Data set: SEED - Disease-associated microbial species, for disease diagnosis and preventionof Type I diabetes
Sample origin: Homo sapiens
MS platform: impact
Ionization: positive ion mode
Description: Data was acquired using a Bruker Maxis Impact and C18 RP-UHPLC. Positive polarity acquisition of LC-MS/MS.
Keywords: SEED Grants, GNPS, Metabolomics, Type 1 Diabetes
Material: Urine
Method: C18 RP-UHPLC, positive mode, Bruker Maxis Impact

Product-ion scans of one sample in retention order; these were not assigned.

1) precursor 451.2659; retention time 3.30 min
peak_list = [(100.0792,47),(100.1151,383),(111.0468,45),(128.0740,68),(137.0633,48),(139.0893,36),(146.0860,171),(151.0448,50),(167.0741,34),(180.1078,92),(181.0564,76),(182.1601,287),(209.1711,540),(210.1561,750),(211.1576,80),(226.1974,248),(227.1837,57),(228.1689,48),(233.0889,43),(259.0973,38),(265.0920,36),(267.1635,43),(287.1351,39),(293.1572,62),(301.1369,36),(326.2893,314),(327.2929,42),(335.2542,50),(336.2392,238),(337.2391,41),(406.1765,77),(432.1566,72),(435.3483,636),(436.3492,101),(449.2278,61),(451.2652,1000)]

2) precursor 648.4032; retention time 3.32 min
peak_list = [(87.0468,180),(89.0627,464),(99.0473,157),(111.0481,168),(125.0635,81),(129.0591,78),(131.0745,98),(133.0903,1000),(134.0937,75),(137.0649,84),(151.1016,48),(155.0758,420),(173.0871,138),(175.1026,88),(177.1184,391),(178.1229,40),(181.0562,104),(195.1294,61),(199.1032,98),(217.1146,50),(221.1465,76),(239.1570,55),(243.1313,89),(261.1426,90),(283.1866,56),(287.1591,103),(305.1703,122),(331.1862,48),(349.1992,77),(393.2252,48),(543.3192,36),(587.3497,47),(631.3757,560),(632.3806,193),(633.3825,36),(648.4037,150)]

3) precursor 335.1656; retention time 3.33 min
peak_list = [(99.0475,39),(121.0675,57),(126.0496,49),(133.0696,50),(136.0800,39),(139.0565,134),(145.0219,67),(147.0563,53),(148.0620,73),(149.0652,44),(151.0445,49),(152.0666,63),(160.0627,75),(161.0696,247),(163.0339,148),(174.0802,88),(181.0449,66),(182.0779,74),(183.0853,116),(189.0508,95),(207.0617,247),(225.0696,65),(225.0974,42),(233.0776,166),(238.1037,80),(247.1107,50),(251.0890,280),(260.1195,52),(269.1193,60),(277.1058,181),(282.1296,54),(291.1402,117),(313.1530,310),(321.1332,82),(333.1447,47),(335.1650,1000)]

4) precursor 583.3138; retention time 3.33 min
peak_list = [(89.0618,11),(149.0654,10),(151.0437,12),(181.0540,18),(249.1187,10),(262.0930,10),(267.1660,486),(268.1695,75),(269.1498,12),(287.0922,18),(293.1462,14),(297.1783,12),(307.1622,10),(309.1767,14),(313.1701,10),(315.1684,39),(316.1674,12),(321.1375,12),(323.1584,15),(327.1223,12),(329.1349,12),(335.1629,19),(337.1185,59),(337.1725,47),(338.1740,12),(339.1576,23),(339.1908,45),(341.1708,16),(371.1576,12),(523.2930,18),(525.3076,81),(526.3058,19),(558.0387,15),(580.3203,15),(581.3330,65),(583.3144,1000)]

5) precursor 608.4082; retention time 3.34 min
peak_list = [(87.0474,45),(89.0630,494),(90.0663,26),(107.0738,11),(117.0954,15),(131.0748,47),(133.0908,1000),(134.0941,80),(175.1028,50),(177.1188,462),(178.1223,44),(219.1318,16),(221.1468,100),(222.1504,10),(265.1747,45),(267.1671,12),(283.1860,12),(309.2025,35),(315.1693,16),(327.2141,14),(353.2304,20),(371.2413,12),(397.2580,13),(415.2709,12),(503.3251,14),(547.3535,23),(591.3815,257),(592.3846,80),(593.3871,16),(608.4082,103)]

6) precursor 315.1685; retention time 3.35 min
peak_list = [(89.0627,29),(100.9947,38),(119.0058,39),(137.0168,30),(139.0575,64),(145.0225,96),(149.0651,50),(152.0662,34),(161.0714,226),(163.0340,213),(174.0792,129),(181.0455,145),(183.0853,140),(189.0505,183),(196.0932,144),(205.0988,94),(207.0613,441),(208.0655,31),(218.1069,131),(225.0732,70),(227.1124,73),(233.0780,356),(234.0812,27),(240.1215,84),(249.1264,67),(251.0895,512),(252.0934,49),(259.0957,38),(262.1359,39),(271.1410,120),(277.1063,385),(278.1105,40),(293.1547,361),(295.1181,27),(303.1236,58),(315.1685,1000)]

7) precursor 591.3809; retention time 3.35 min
peak_list = [(87.0470,69),(89.0631,674),(90.0666,35),(107.0745,17),(117.0952,19),(131.0751,48),(133.0908,1000),(134.0943,75),(175.1028,43),(177.1188,357),(178.1226,33),(221.1470,49),(265.1738,14),(267.1670,32),(309.1998,11),(315.1669,27),(351.1910,11),(364.1201,10),(591.3803,22)]

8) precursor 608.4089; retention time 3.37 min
peak_list = [(87.0473,53),(89.0631,582),(90.0663,25),(107.0745,11),(117.0957,18),(131.0754,52),(133.0909,1000),(134.0946,75),(175.1029,41),(177.1189,441),(178.1223,35),(219.1301,13),(221.1473,87),(222.1512,10),(265.1746,36),(267.1674,37),(283.1863,13),(309.2035,26),(327.2140,14),(347.1714,27),(353.2300,20),(363.1400,14),(365.1547,12),(371.2428,12),(397.2596,13),(503.3248,10),(547.3537,21),(591.3821,216),(592.3866,63),(593.3895,15),(608.4096,91)]

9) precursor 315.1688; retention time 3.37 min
peak_list = [(100.9949,51),(105.0379,55),(119.0066,49),(136.0805,60),(139.0574,78),(145.0229,96),(148.0622,45),(149.0655,142),(161.0716,262),(163.0340,262),(164.0767,105),(174.0798,142),(181.0483,158),(183.0835,114),(189.0502,192),(196.0930,139),(205.0997,121),(207.0625,462),(218.1072,127),(225.0722,88),(227.0692,68),(227.1134,77),(233.0792,359),(240.1216,71),(245.0785,102),(249.1268,67),(251.0895,562),(252.2049,151),(263.0913,83),(270.2172,168),(271.1413,139),(277.1064,378),(278.1104,42),(293.1545,344),(303.1241,46),(315.1692,1000)]

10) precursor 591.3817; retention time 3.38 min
peak_list = [(87.0476,75),(89.0630,748),(90.0652,36),(131.0734,36),(133.0908,1000),(134.0949,62),(164.0766,132),(165.0802,40),(177.1187,289),(182.0887,307),(183.0912,126),(221.1469,31),(263.0915,34),(267.1677,213),(268.1722,33),(285.1396,93),(287.1221,31),(293.1478,30),(301.1079,71),(307.1678,29),(309.1841,38),(315.1674,50),(319.1184,153),(325.2097,68),(326.2148,35),(327.1505,41),(327.2187,36),(329.1599,185),(330.1563,46),(331.1748,160),(347.1651,109),(349.1750,49),(351.1907,113),(363.1362,31),(365.1536,31),(588.4324,32)]

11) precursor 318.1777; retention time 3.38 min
peak_list = [(105.0751,50),(107.0879,64),(124.0818,61),(150.0681,56),(153.0611,50),(161.0724,97),(163.0340,141),(174.1913,62),(181.0531,245),(188.0781,121),(188.1711,107),(189.0507,119),(196.1024,65),(196.1404,72),(207.0623,227),(210.1550,75),(227.0684,101),(233.0784,112),(237.0393,57),(241.1061,59),(245.0801,178),(246.1467,115),(251.0900,165),(252.0945,81),(252.2050,554),(253.2103,115),(257.1749,69),(261.0528,66),(263.0901,143),(270.2160,707),(271.2222,78),(277.1048,67),(278.1142,73),(315.6708,214),(316.1690,97),(316.2969,1000)]

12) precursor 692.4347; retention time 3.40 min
peak_list = [(87.0475,171),(89.0631,451),(99.0480,137),(111.0483,162),(125.0642,91),(129.0599,64),(131.0757,94),(133.0911,1000),(134.0944,70),(137.0646,56),(151.1026,43),(155.0768,340),(156.0802,42),(173.0878,109),(175.1041,75),(177.1193,378),(178.1232,37),(195.1313,51),(199.1051,102),(217.1149,48),(221.1476,89),(239.1586,47),(243.1330,85),(261.1444,79),(283.1858,38),(287.1609,86),(305.1712,96),(319.1191,62),(331.1884,53),(349.2002,67),(375.2169,41),(393.2277,47),(675.4077,541),(676.4113,180),(677.4117,37),(692.4350,185)]

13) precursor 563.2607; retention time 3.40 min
peak_list = [(180.1093,18),(227.0681,43),(245.0791,144),(246.0813,13),(263.0910,228),(264.0944,20),(267.1675,30),(281.1009,12),(285.1412,26),(301.1083,447),(302.1115,64),(303.1120,13),(305.1467,23),(319.1194,1000),(320.1229,145),(321.1254,24),(323.1129,12),(563.2608,79)]

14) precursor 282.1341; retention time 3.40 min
peak_list = [(79.0585,36),(81.0733,62),(83.0882,129),(97.1048,298),(107.0894,150),(114.0961,30),(125.1009,477),(126.1031,46),(131.0078,29),(135.0855,49),(143.1129,29),(153.0273,84),(153.0966,34),(171.0399,140),(171.1082,180),(181.0593,37),(183.0386,39),(189.0513,209),(189.1192,204),(191.0479,24),(197.0563,37),(201.0502,64),(207.0633,58),(209.0570,158),(215.0670,24),(227.0688,550),(227.1369,286),(228.0704,52),(245.0792,1000),(245.1493,120),(246.0839,87),(246.1500,32),(247.0861,24),(249.0751,29),(263.0910,503),(264.0943,56)]

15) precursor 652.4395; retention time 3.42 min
peak_list = [(87.0477,48),(89.0634,467),(90.0669,24),(117.0959,17),(131.0757,54),(133.0914,1000),(134.0949,75),(175.1040,57),(177.1196,455),(178.1230,41),(219.1318,19),(221.1476,103),(222.1517,13),(265.1762,48),(283.1859,12),(309.2039,34),(327.2151,11),(337.1835,12),(353.2321,27),(371.2439,12),(397.2601,16),(415.2718,11),(441.2887,11),(547.3540,10),(591.3835,21),(635.4123,265),(636.4156,84),(637.4173,19),(652.4395,151)]

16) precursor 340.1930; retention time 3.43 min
peak_list = [(89.0635,252),(133.0915,169),(145.0236,126),(161.0719,163),(163.0344,245),(164.0775,76),(174.0809,95),(177.1196,108),(181.0467,170),(183.0862,79),(189.0515,189),(190.0546,58),(193.0736,100),(196.0953,111),(205.0999,65),(207.0628,489),(208.0660,101),(218.1089,91),(225.0736,110),(233.0791,313),(234.0821,100),(240.1220,61),(251.0909,534),(252.0940,161),(277.1076,356),(278.1115,141),(315.1693,81),(315.6725,298),(316.1740,110),(321.1364,135),(322.1389,77),(337.1838,236),(337.6861,1000),(338.1882,322),(338.6897,58),(340.1924,451)]

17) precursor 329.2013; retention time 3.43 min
peak_list = [(73.0306,52),(87.0480,94),(89.0636,1000),(90.0676,57),(102.0718,51),(123.0278,89),(131.0325,42),(131.0700,87),(133.0909,610),(134.0959,66),(137.0448,50),(144.0795,188),(147.0560,77),(149.0450,122),(149.0660,121),(165.0682,105),(166.0918,78),(167.0755,43),(175.0615,68),(177.1187,355),(188.1056,64),(191.0849,132),(193.0728,229),(217.1027,116),(219.0909,87),(221.1478,65),(235.1155,46),(247.0901,81),(256.0605,64),(259.1259,52),(261.1328,100),(263.1176,68),(287.1576,69),(299.1278,55),(305.1638,48),(307.1506,56)]

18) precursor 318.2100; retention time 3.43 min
peak_list = [(73.0315,539),(80.0575,147),(83.0896,61),(87.0470,79),(89.0635,1000),(93.0739,67),(98.9795,90),(102.0721,279),(107.0546,74),(108.0853,69),(121.1054,86),(123.0486,116),(124.0851,124),(128.0765,85),(133.0706,159),(133.0920,607),(136.0797,62),(137.0651,71),(147.0848,73),(149.0668,67),(167.0425,156),(167.0775,253),(177.1207,163),(181.0570,86),(188.0801,111),(196.1061,388),(229.0851,107),(231.0910,71),(240.0943,235),(245.0464,93),(245.0778,90),(245.1161,68),(246.1464,65),(247.0974,184),(316.2039,71),(316.3017,110)]

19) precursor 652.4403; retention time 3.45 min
peak_list = [(87.0477,56),(89.0635,552),(90.0668,34),(107.0743,10),(117.0958,20),(131.0762,55),(133.0916,1000),(134.0949,75),(175.1037,48),(177.1199,432),(178.1228,42),(219.1322,14),(221.1480,91),(222.1513,15),(265.1765,41),(283.1883,10),(307.1649,15),(309.2053,30),(353.2327,24),(367.2248,16),(371.2449,12),(397.2610,17),(441.2876,11),(591.3846,16),(635.4131,208),(636.4160,70),(637.4200,15),(652.4407,122)]

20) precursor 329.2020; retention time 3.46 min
peak_list = [(81.0738,113),(89.0640,681),(95.0537,120),(97.0347,109),(105.0389,156),(105.0742,133),(109.0696,158),(119.0905,127),(121.0709,120),(123.0873,107),(125.0650,161),(133.0908,336),(135.0873,111),(135.1238,119),(144.0836,169),(149.0665,407),(159.0840,101),(167.0770,183),(177.1196,147),(191.0822,137),(193.0721,135),(205.0953,120),(217.0944,104),(227.0675,257),(245.0807,790),(247.0971,147),(253.0468,134),(263.0907,546),(273.0535,136),(284.2330,145),(291.0599,552),(309.0724,1000),(310.0714,138),(311.0744,138),(327.1832,104),(327.2278,285)]

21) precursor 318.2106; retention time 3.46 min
peak_list = [(81.0719,165),(89.0645,302),(99.0499,150),(105.0756,191),(107.0540,628),(119.0911,154),(121.1055,244),(123.0495,451),(124.0807,130),(133.0697,658),(135.1222,164),(145.0712,501),(145.1077,172),(147.0488,136),(147.0872,224),(149.0664,141),(159.0873,168),(161.0661,359),(162.0658,148),(163.1204,199),(167.0411,247),(179.0781,193),(183.1105,186),(187.0826,168),(196.1060,347),(227.0693,595),(230.1072,136),(239.1174,247),(245.0814,1000),(246.0834,154),(247.0906,164),(257.1407,152),(258.1227,145),(263.0922,677),(281.1305,129),(285.1371,202)]

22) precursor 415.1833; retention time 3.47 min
peak_list = [(153.0294,13),(171.0406,27),(173.0677,27),(183.1576,11),(189.0527,43),(205.0967,18),(207.0641,17),(209.0583,86),(217.0957,16),(227.0695,374),(228.0726,32),(245.0813,1000),(246.0848,98),(247.0842,18),(263.0927,934),(264.0961,101),(265.0972,18),(281.1042,47),(294.1714,10),(413.2668,10),(415.1844,70)]

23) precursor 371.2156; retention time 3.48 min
peak_list = [(69.0372,235),(87.0484,113),(89.0637,283),(93.0724,98),(99.0491,174),(111.0506,149),(121.1061,116),(129.0584,218),(133.0920,183),(135.1234,108),(137.0668,109),(137.1004,123),(145.1076,108),(149.1036,113),(152.0780,119),(170.0680,284),(170.1027,135),(180.0751,150),(193.0719,156),(211.1051,123),(211.1816,130),(227.0664,119),(245.0821,183),(261.1438,160),(263.0929,290),(269.1235,94),(287.1619,96),(303.1481,112),(305.1743,156),(331.1859,175),(347.1851,342),(349.1961,257),(351.2280,206),(369.1686,196),(369.2387,1000),(371.2201,220)]

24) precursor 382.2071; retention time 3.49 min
peak_list = [(89.0647,120),(99.0490,119),(133.0924,86),(137.0664,86),(152.0775,82),(163.0352,93),(171.1100,86),(172.1155,74),(180.1065,100),(189.1214,89),(192.1059,77),(205.0998,81),(207.0629,100),(211.1055,171),(233.0811,98),(239.1348,74),(245.0818,261),(248.1496,361),(249.1536,88),(251.0912,92),(263.0931,215),(277.1076,126),(305.1700,116),(321.1410,85),(331.1906,85),(337.1777,114),(347.1872,94),(349.1995,104),(357.6888,117),(363.1974,121),(365.2157,271),(375.2164,85),(379.1988,230),(379.7013,384),(380.1953,281),(382.2079,1000)]

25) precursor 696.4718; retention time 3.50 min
peak_list = [(87.0484,56),(89.0639,465),(90.0676,24),(117.0964,18),(131.0765,65),(133.0923,1000),(134.0957,75),(175.1049,67),(177.1208,471),(178.1246,44),(219.1330,23),(221.1491,104),(222.1522,11),(265.1775,48),(309.2062,38),(353.2337,27),(397.2630,20),(441.2913,16),(511.2452,22),(635.4151,14),(679.4443,246),(680.4481,95),(681.4505,19),(696.4716,198)]

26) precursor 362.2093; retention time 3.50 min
peak_list = [(89.0643,330),(133.0923,250),(144.0839,43),(145.0240,50),(161.0721,102),(163.0357,113),(174.0814,54),(177.1207,118),(181.0479,77),(189.0538,90),(196.0956,68),(206.1263,46),(207.0642,219),(208.0680,43),(218.1101,54),(225.0746,50),(233.0814,174),(234.0851,55),(240.1233,47),(251.0923,232),(252.0954,63),(277.1093,176),(278.1131,76),(315.6748,41),(321.1369,70),(337.1882,44),(337.6882,163),(338.1886,49),(359.2016,182),(359.7028,696),(360.2037,242),(360.7033,51),(362.2094,1000)]

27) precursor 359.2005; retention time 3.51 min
peak_list = [(89.0642,169),(133.0922,113),(139.0580,25),(145.0244,33),(161.0723,93),(163.0358,79),(174.0810,75),(177.1212,63),(181.0472,52),(183.0868,52),(189.0521,75),(196.0957,107),(205.1003,43),(206.1269,20),(207.0640,192),(218.1097,105),(225.0746,36),(227.1158,39),(233.0805,179),(240.1238,90),(249.1284,33),(251.0921,267),(252.0963,20),(259.0981,20),(262.1382,63),(271.1444,30),(277.1095,249),(284.1529,28),(293.1584,31),(303.1255,33),(315.1723,63),(321.1367,91),(337.1867,207),(337.6880,61),(347.1556,20),(359.2007,1000)]

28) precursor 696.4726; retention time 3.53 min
peak_list = [(87.0486,67),(89.0641,511),(90.0675,28),(103.0441,24),(117.0968,20),(131.0763,68),(133.0923,1000),(134.0961,66),(135.1051,14),(175.1045,53),(177.1208,410),(178.1239,38),(219.1334,20),(221.1493,97),(265.1781,50),(307.1672,13),(309.2064,33),(327.2153,12),(341.1473,15),(353.2333,25),(371.2500,14),(395.2242,24),(397.2626,18),(401.1002,12),(409.2369,19),(415.1859,13),(429.1739,17),(441.2913,15),(509.2316,20),(511.2477,58),(513.2567,13),(635.4135,12),(679.4456,210),(680.4489,65),(681.4521,21),(696.4732,147)]

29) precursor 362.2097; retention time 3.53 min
peak_list = [(73.0331,80),(87.0486,87),(89.0646,669),(102.0731,87),(105.0404,87),(107.0520,78),(109.1070,80),(124.0848,80),(133.0926,520),(137.0668,184),(145.0246,115),(149.0671,80),(161.0736,152),(163.0372,131),(163.0841,149),(167.0796,103),(177.1207,209),(189.0530,110),(206.1273,539),(207.0662,284),(218.1275,124),(227.0736,145),(233.0830,175),(235.1544,162),(245.0829,186),(251.0908,211),(259.1006,80),(263.0936,203),(277.1104,252),(321.1378,113),(337.6889,130),(359.2025,131),(359.7025,583),(360.2024,277),(360.3325,112),(362.2102,1000)]

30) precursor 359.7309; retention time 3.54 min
peak_list = [(73.0324,225),(86.1003,214),(87.0481,135),(89.0639,1000),(102.0723,115),(103.0447,213),(105.0393,115),(107.0540,197),(126.0971,188),(133.0928,723),(137.0672,166),(161.0733,286),(163.0366,141),(167.0805,109),(174.0820,117),(177.1219,216),(180.1105,124),(181.0475,160),(183.0865,132),(189.0509,191),(196.0961,187),(205.1016,145),(206.1273,499),(207.0637,301),(218.1119,175),(227.1159,109),(233.0805,354),(235.1564,199),(240.1268,101),(245.0822,175),(251.0924,555),(263.0958,115),(277.1096,590),(321.1364,161),(337.1882,413),(337.6851,138)]

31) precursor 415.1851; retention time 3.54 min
peak_list = [(107.0547,218),(145.0251,154),(163.0366,252),(174.0813,148),(181.0466,260),(189.0525,322),(196.0951,209),(207.0645,628),(218.1101,192),(225.0762,102),(227.0698,130),(233.0808,543),(240.1229,182),(245.0816,372),(251.0922,882),(252.0927,88),(262.1379,151),(263.0931,258),(277.1096,648),(278.1144,94),(288.1388,124),(303.1279,139),(321.1415,218),(347.1539,101),(348.1783,156),(359.2009,145),(365.1594,231),(370.1915,296),(370.6964,110),(381.2150,1000),(381.7170,355),(392.2063,553),(392.7084,184),(412.2598,84),(413.2402,81),(413.2781,105)]

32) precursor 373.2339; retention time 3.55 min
peak_list = [(73.0325,107),(80.0591,44),(87.0485,87),(89.0645,1000),(90.0677,39),(102.0734,85),(107.0551,40),(109.1069,89),(123.0866,28),(124.0876,47),(131.0745,59),(133.0928,782),(134.0968,56),(135.1240,86),(137.1035,35),(144.0831,122),(149.0472,30),(151.1561,27),(166.0960,29),(170.0682,62),(175.1574,44),(177.1217,376),(178.1237,28),(188.1066,26),(193.0761,64),(193.1695,59),(199.1053,27),(211.1805,73),(217.1118,29),(221.1495,66),(261.1396,35),(287.1612,31),(331.1913,40),(347.1865,29)]

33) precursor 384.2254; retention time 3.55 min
peak_list = [(89.0643,173),(107.0548,22),(133.0930,167),(144.0849,32),(145.0253,17),(161.0739,36),(163.0362,38),(174.0831,23),(177.1211,87),(181.0484,22),(189.0531,36),(193.0767,16),(196.0959,31),(207.0647,69),(218.1111,41),(221.1499,24),(233.0819,71),(240.1256,24),(251.0933,101),(252.0975,19),(262.1407,15),(277.1109,80),(278.1150,20),(321.1387,34),(322.1425,16),(359.2036,30),(359.7047,62),(360.2042,18),(365.1663,18),(381.2167,115),(381.7189,309),(382.2204,98),(382.7218,26),(384.2259,1000)]

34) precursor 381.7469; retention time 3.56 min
peak_list = [(89.0646,1000),(107.0546,125),(133.0929,994),(144.0847,181),(145.0252,124),(161.0739,232),(163.0366,227),(174.0819,233),(177.1216,550),(181.0484,166),(183.0880,125),(189.0534,238),(196.0966,376),(205.1017,132),(207.0649,574),(218.1108,375),(221.1501,103),(225.0765,118),(227.1167,128),(233.0826,632),(240.1254,350),(249.1314,101),(251.0934,828),(262.1396,221),(277.1107,709),(284.1534,124),(303.1284,130),(321.1390,321),(337.1888,179),(359.2025,702),(359.7043,261),(365.1682,216)]

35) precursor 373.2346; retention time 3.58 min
peak_list = [(58.0463,22),(73.0331,119),(80.0593,44),(87.0497,79),(89.0648,1000),(90.0685,64),(102.0729,65),(107.0546,39),(107.0761,22),(124.0875,42),(131.0744,44),(133.0929,609),(134.0965,57),(144.0836,108),(149.0476,29),(166.0947,43),(170.0689,100),(175.1073,18),(177.1223,294),(178.1250,28),(188.1110,19),(191.0887,24),(193.0761,42),(199.1047,30),(217.1097,25),(221.1508,55),(243.1327,19),(261.1401,33),(287.1638,28),(305.1682,27),(331.1881,34),(347.1878,21)]

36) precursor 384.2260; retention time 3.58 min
peak_list = [(89.0646,184),(107.0551,54),(133.0934,172),(144.0856,37),(159.0049,18),(161.0731,22),(163.0369,44),(174.0829,25),(177.1221,99),(181.0488,28),(189.0534,30),(196.0957,37),(207.0654,85),(218.1104,30),(221.1487,17),(231.1033,19),(233.0822,65),(234.0861,20),(240.1257,26),(249.1150,29),(251.0944,120),(252.0985,21),(277.1111,77),(278.1147,23),(321.1397,31),(359.2040,28),(359.7052,54),(360.2063,21),(365.1695,20),(381.2179,98),(381.7199,269),(382.2197,93),(384.2267,1000)]

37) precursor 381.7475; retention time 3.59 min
peak_list = [(89.0645,1000),(107.0550,440),(133.0929,811),(144.0853,166),(159.0049,178),(161.0740,222),(163.0368,203),(174.0819,220),(177.1222,421),(181.0495,128),(183.0889,146),(189.0532,214),(196.0974,268),(205.1024,154),(207.0649,566),(218.1114,310),(221.1505,109),(227.1183,111),(233.0824,482),(240.1259,306),(249.1296,107),(251.0936,728),(262.1404,203),(268.1111,111),(277.1118,609),(291.1071,111),(303.1313,102),(321.1388,251),(337.1890,165),(359.2028,497),(359.7049,213),(365.1687,193),(379.1956,113),(379.2325,142)]

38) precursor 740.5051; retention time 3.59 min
peak_list = [(87.0492,83),(89.0645,496),(90.0673,26),(103.0437,21),(107.0549,25),(107.0759,15),(113.0666,12),(117.0974,22),(131.0775,67),(133.0932,1000),(134.0965,87),(175.1067,64),(177.1220,451),(178.1247,39),(219.1352,22),(221.1508,105),(259.1046,12),(265.1793,50),(268.1122,59),(309.2097,44),(353.2366,22),(397.2664,24),(417.1978,18),(417.6992,12),(441.2927,22),(485.3225,12),(498.2307,53),(498.7318,36),(499.2299,17),(501.2359,71),(517.2007,25),(679.4551,12),(723.4786,184),(724.4799,69),(725.4854,17),(740.5059,198)]

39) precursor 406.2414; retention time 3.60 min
peak_list = [(87.0487,18),(89.0648,136),(133.0934,134),(144.0854,45),(161.0745,17),(163.0368,20),(166.0996,14),(174.0824,15),(177.1221,85),(181.0493,13),(189.0542,20),(193.0757,11),(196.0973,24),(207.0659,45),(218.1121,31),(221.1510,18),(233.0833,49),(240.1256,23),(251.0942,61),(262.1412,17),(277.1117,59),(278.1151,12),(321.1403,22),(365.1682,14),(381.2182,38),(381.7215,36),(403.2330,175),(403.7352,258),(404.2345,77),(404.7365,20),(406.2417,1000)]

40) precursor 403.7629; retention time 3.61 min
peak_list = [(87.0489,73),(89.0646,908),(133.0934,1000),(144.0853,219),(161.0741,135),(163.0370,126),(174.0827,142),(177.1225,523),(181.0487,80),(183.0882,79),(189.0539,132),(196.0968,271),(205.1029,79),(207.0660,318),(218.1115,275),(221.1508,120),(227.1175,77),(233.0834,364),(240.1260,278),(251.0946,517),(262.1400,189),(271.1461,77),(277.1116,512),(284.1547,107),(303.1289,106),(321.1406,218),(359.2040,97),(365.1689,131),(381.2183,508),(381.7194,203)]
